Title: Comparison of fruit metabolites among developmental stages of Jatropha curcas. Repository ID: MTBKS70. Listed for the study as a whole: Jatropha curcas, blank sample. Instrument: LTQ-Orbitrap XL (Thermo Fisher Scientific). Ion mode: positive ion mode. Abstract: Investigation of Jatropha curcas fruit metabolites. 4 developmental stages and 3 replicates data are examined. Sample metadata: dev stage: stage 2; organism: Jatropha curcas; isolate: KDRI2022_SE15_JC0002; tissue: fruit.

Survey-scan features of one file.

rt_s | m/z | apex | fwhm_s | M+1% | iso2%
301 | 239.967 | 1.9e5 | 16 | - | -
301 | 195.621 | 1.6e5 | 9 | - | -
301 | 192.977 | 1.5e5 | 8 | - | -
301 | 267.929 | 1.4e5 | 9 | - | -
301 | 306.957 | 1.4e5 | 9 | - | -
301 | 153.949 | 1.4e5 | 10 | - | -
301 | 194.975 | 9.6e4 | 12 | - | -
301 | 267.151 | 9.3e4 | 4 | - | -
301 | 256.940 | 8.5e4 | 10 | - | -
301 | 315.000 | 8.3e4 | 16 | - | -
301 | 272.953 | 7.0e4 | 18 | - | -
301 | 188.719 | 6.8e4 | 24 | - | -
301 | 577.850 | 6.6e4 | 10 | - | -
303 | 112.068 | 1.2e5 | 27 | - | -
304 | 234.145 | 7.9e4 | 12 | - | -
306 | 215.994 | 2.0e5 | 11 | - | -
306 | 109.579 | 2.0e5 | 12 | - | -
306 | 411.705 | 1.9e5 | 23 | - | -
306 | 235.000 | 8.1e4 | 7 | - | -
306 | 175.090 | 7.6e4 | 19 | - | -
306 | 235.185 | 6.8e4 | 12 | - | -
308 | 547.936 | 5.6e5 | 10 | 108 | -
308 | 234.001 | 2.7e5 | 8 | 19 | -
308 | 182.985 | 1.9e5 | 13 | - | -
308 | 411.955 | 7.9e4 | 22 | - | -
308 | 248.161 | 7.3e4 | 11 | - | -
309 | 130.086 | 2.8e5 | 5 | 10 | -
309 | 141.959 | 2.1e5 | 14 | - | -
309 | 124.584 | 1.7e5 | 12 | - | -
309 | 1118.724 | 1.0e5 | 12 | 76 | 26
309 | 202.503 | 7.3e4 | 9 | - | -
309 | 166.600 | 7.3e4 | 9 | - | -
309 | 553.268 | 6.4e4 | 8 | 79 | -
311 | 158.003 | 5.6e5 | 16 | - | -
311 | 177.034 | 2.3e5 | 14 | - | -
311 | 403.999 | 1.9e5 | 7 | - | -
311 | 218.150 | 1.4e5 | 12 | - | -
311 | 153.095 | 1.2e5 | 11 | - | -
311 | 131.052 | 8.3e4 | 16 | - | -
311 | 129.576 | 8.2e4 | 9 | - | -
